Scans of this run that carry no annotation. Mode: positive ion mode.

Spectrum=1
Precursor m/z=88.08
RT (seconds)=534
#Peak m/z	intensity [%]
70.065	100
72.934	7
86.000	7

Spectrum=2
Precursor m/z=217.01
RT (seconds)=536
#Peak m/z	intensity [%]
62.929	45
109.966	3
112.050	5
121.966	4
122.962	16
123.982	9
151.977	3
175.987	4
193.998	100
217.014	17

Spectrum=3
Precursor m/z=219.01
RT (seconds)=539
#Peak m/z	intensity [%]
64.927	58
71.061	2
112.051	2
123.965	2
124.959	17
125.980	10
138.976	2
195.997	100
219.013	18

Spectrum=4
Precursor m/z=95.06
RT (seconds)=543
#Peak m/z	intensity [%]
53.998	100
54.034	71
68.050	4
95.060	26

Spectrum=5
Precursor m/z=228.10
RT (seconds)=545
#Peak m/z	intensity [%]
86.071	4
87.075	2
110.072	5
114.066	100
115.062	13
115.070	76
156.076	2

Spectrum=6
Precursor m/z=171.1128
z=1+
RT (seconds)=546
#Peak m/z	intensity [%]
57.058	12
72.045	7
72.080	3
84.081	8
89.071	3
98.096	3
100.112	3
108.081	9
125.108	100
171.113	74

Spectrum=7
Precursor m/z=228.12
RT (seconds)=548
#Peak m/z	intensity [%]
72.080	2
83.060	4
86.071	4
93.044	2
110.071	14
114.066	100
115.062	14
115.069	73
156.077	4
182.092	3

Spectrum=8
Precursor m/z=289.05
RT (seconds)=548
#Peak m/z	intensity [%]
62.929	38
85.029	4
112.050	5
114.066	45
122.962	15
123.982	8
151.977	4
193.998	100
217.014	14
289.048	60

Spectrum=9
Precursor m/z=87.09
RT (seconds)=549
#Peak m/z	intensity [%]
53.039	13
58.065	6
70.065	100
84.880	3
87.092	20

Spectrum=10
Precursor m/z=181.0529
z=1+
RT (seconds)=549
#Peak m/z	intensity [%]
53.039	8
69.034	100
71.049	7
81.034	9
87.026	11
99.044	18
115.021	9
145.032	16
163.042	23
181.053	8

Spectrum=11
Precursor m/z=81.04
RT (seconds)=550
#Peak m/z	intensity [%]
53.998	37
54.034	100
72.022	3

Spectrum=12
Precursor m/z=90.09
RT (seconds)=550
#Peak m/z	intensity [%]
70.065	11
72.081	100
90.091	50

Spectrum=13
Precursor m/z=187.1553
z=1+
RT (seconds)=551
#Peak m/z	intensity [%]
74.096	28
114.066	100
115.069	3
121.966	3
143.119	5
144.103	11
182.080	7

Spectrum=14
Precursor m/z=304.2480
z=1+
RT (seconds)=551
#Peak m/z	intensity [%]
53.002	5
55.055	11
69.070	69
85.029	4
111.116	100
199.169	10

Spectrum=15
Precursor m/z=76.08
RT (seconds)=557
#Peak m/z	intensity [%]
58.065	100
59.073	58

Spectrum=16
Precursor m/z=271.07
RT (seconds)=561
#Peak m/z	intensity [%]
68.050	3
96.044	35
112.022	6
121.010	4
140.016	100
149.006	5
166.032	12
182.027	42
208.044	18
254.048	3

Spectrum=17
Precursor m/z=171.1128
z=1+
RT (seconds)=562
#Peak m/z	intensity [%]
56.050	4
57.058	9
72.045	5
72.081	4
84.045	42
84.081	11
108.081	10
125.108	100
130.050	19
171.113	73

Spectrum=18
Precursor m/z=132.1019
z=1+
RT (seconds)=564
#Peak m/z	intensity [%]
58.066	33
59.073	14
70.065	15
72.080	9
86.060	4
86.096	100
88.076	24
114.091	11
119.860	3
132.102	66

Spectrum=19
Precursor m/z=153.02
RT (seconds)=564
#Peak m/z	intensity [%]
54.977	4
62.926	3
62.990	100
65.006	34
71.013	4
84.025	4
89.024	37
107.016	71
125.082	5

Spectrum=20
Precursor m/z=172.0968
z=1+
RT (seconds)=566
#Peak m/z	intensity [%]
53.002	2
62.929	3
68.050	70
84.044	16
107.950	3
114.055	100
126.110	7
130.050	10
172.097	7

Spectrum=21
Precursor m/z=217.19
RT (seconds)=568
#Peak m/z	intensity [%]
58.065	10
84.081	10
142.086	2
144.101	100

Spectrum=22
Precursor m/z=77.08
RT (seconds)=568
#Peak m/z	intensity [%]
59.069	100
60.077	64
77.079	30

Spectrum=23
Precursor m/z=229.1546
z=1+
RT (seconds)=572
#Peak m/z	intensity [%]
58.065	9
60.081	6
68.050	3
70.065	64
96.081	6
114.055	4
114.091	3
124.075	2
142.087	26
229.153	100

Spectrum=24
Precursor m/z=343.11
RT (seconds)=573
#Peak m/z	intensity [%]
53.039	3
104.049	19
132.045	100
150.055	12

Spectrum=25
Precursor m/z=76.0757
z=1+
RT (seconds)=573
#Peak m/z	intensity [%]
58.065	100
59.073	63
76.076	28

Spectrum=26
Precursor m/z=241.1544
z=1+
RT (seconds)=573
#Peak m/z	intensity [%]
58.065	28
70.065	7
84.081	13
98.096	2
128.107	3
144.101	2
168.103	2
196.096	5
224.090	1
241.153	100

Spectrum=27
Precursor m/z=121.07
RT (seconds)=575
#Peak m/z	intensity [%]
58.066	38
59.069	100
75.063	2
80.049	3
103.059	4
104.066	9
121.068	54

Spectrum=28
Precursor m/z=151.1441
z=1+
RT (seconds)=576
#Peak m/z	intensity [%]
58.066	30
59.073	22
76.076	100

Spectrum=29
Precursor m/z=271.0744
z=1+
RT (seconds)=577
#Peak m/z	intensity [%]
96.044	34
112.022	9
121.010	3
140.016	100
149.005	5
166.032	12
182.027	36
208.041	17
225.068	3
254.049	3

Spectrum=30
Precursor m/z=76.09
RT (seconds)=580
#Peak m/z	intensity [%]
58.065	100
59.073	59

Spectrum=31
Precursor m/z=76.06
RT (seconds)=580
#Peak m/z	intensity [%]
58.065	100
59.073	64

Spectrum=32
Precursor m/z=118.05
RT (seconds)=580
#Peak m/z	intensity [%]
58.065	100
59.073	56

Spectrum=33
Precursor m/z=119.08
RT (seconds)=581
#Peak m/z	intensity [%]
58.066	71
59.069	100
59.073	37
60.077	57

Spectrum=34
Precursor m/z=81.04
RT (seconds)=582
#Peak m/z	intensity [%]
53.998	34
54.034	100
57.038	2
59.920	2

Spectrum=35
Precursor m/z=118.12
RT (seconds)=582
#Peak m/z	intensity [%]
58.066	100
59.073	62

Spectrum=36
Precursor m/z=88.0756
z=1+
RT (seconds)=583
#Peak m/z	intensity [%]
53.039	7
70.065	90
71.049	7
71.068	2
88.075	100

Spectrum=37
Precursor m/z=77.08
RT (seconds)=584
#Peak m/z	intensity [%]
59.069	100
60.077	66
77.079	33

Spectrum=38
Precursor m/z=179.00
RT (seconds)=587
#Peak m/z	intensity [%]
90.916	34
96.958	11
102.952	35
104.968	94
119.992	100
122.978	14
130.947	10
136.994	9
156.008	15
160.996	11

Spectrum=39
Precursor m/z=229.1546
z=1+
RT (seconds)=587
#Peak m/z	intensity [%]
58.065	9
60.081	6
68.050	2
70.065	66
96.081	6
114.055	3
114.091	3
124.076	2
142.087	28
229.153	100

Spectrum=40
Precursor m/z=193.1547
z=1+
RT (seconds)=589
#Peak m/z	intensity [%]
58.066	18
59.049	2
59.073	11
74.096	14
76.076	6
118.086	100
120.065	5

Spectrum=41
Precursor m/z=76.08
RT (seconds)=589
#Peak m/z	intensity [%]
58.065	100
59.073	57

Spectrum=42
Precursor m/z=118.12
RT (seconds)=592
#Peak m/z	intensity [%]
58.066	100
59.073	66

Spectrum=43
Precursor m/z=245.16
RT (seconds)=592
#Peak m/z	intensity [%]
70.065	60
71.049	15
71.061	36
72.081	12
115.087	15
116.071	17
157.098	13
158.081	25
175.108	13
245.159	100

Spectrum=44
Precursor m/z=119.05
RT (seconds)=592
#Peak m/z	intensity [%]
58.066	68
59.069	100
59.073	37
60.077	59

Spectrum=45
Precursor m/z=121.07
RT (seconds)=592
#Peak m/z	intensity [%]
58.065	38
59.069	100
60.076	4
61.040	89
103.058	7
104.066	7
121.070	51

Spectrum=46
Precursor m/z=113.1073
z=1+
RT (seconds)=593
#Peak m/z	intensity [%]
53.039	4
56.050	3
58.066	10
70.065	100
72.081	2
81.057	4
96.081	44
113.107	26

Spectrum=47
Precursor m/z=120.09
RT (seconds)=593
#Peak m/z	intensity [%]
58.065	100
59.073	4
60.045	2
102.055	4
103.062	6
120.091	20

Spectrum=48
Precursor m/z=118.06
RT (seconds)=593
#Peak m/z	intensity [%]
58.066	100
59.073	58

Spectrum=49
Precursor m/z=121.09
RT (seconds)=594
#Peak m/z	intensity [%]
58.065	20
59.062	6
59.069	45
60.076	3
61.040	100
103.058	2
104.066	4

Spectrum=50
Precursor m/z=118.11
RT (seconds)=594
#Peak m/z	intensity [%]
58.065	100
59.073	57

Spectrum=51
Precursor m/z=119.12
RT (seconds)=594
#Peak m/z	intensity [%]
58.066	68
59.062	13
59.069	100
59.073	45
60.077	68

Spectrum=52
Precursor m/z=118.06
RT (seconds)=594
#Peak m/z	intensity [%]
58.065	100
59.073	64

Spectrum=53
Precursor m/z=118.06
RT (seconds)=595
#Peak m/z	intensity [%]
58.065	100
59.073	54

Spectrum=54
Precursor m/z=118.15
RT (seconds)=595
#Peak m/z	intensity [%]
58.065	100
59.073	56

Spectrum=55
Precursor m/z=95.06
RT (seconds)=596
#Peak m/z	intensity [%]
53.998	100
54.034	62
57.898	3
64.064	2
95.061	14

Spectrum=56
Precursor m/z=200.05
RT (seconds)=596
#Peak m/z	intensity [%]
56.965	100
98.987	5
116.997	35
135.008	84
153.018	26
158.025	9
158.076	6
159.019	7
177.031	16
182.076	8

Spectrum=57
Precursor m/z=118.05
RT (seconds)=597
#Peak m/z	intensity [%]
58.066	100
59.073	57

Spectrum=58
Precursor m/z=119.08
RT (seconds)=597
#Peak m/z	intensity [%]
58.066	67
59.069	100
59.073	40
60.077	59

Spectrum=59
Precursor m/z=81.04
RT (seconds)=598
#Peak m/z	intensity [%]
53.998	39
54.034	100

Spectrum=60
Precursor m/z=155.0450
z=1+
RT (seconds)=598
#Peak m/z	intensity [%]
54.034	3
81.045	57
82.053	7
83.061	6
109.040	100
111.055	3
114.066	26
114.091	7
155.045	9

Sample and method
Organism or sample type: Homo sapiens
Instrument: Q Exactive
Study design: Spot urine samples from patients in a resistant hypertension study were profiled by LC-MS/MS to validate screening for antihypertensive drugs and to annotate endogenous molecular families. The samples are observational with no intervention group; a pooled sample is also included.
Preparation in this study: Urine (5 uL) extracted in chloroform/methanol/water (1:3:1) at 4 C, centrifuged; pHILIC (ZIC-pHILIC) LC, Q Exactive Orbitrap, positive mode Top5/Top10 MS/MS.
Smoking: ExSmoker
Clinical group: resistant hypertension patients
Method: pHILIC, Q Exactive, positive mode MS/MS
Extract: chloroform/methanol/water (1:3:1)
Material: urine
Data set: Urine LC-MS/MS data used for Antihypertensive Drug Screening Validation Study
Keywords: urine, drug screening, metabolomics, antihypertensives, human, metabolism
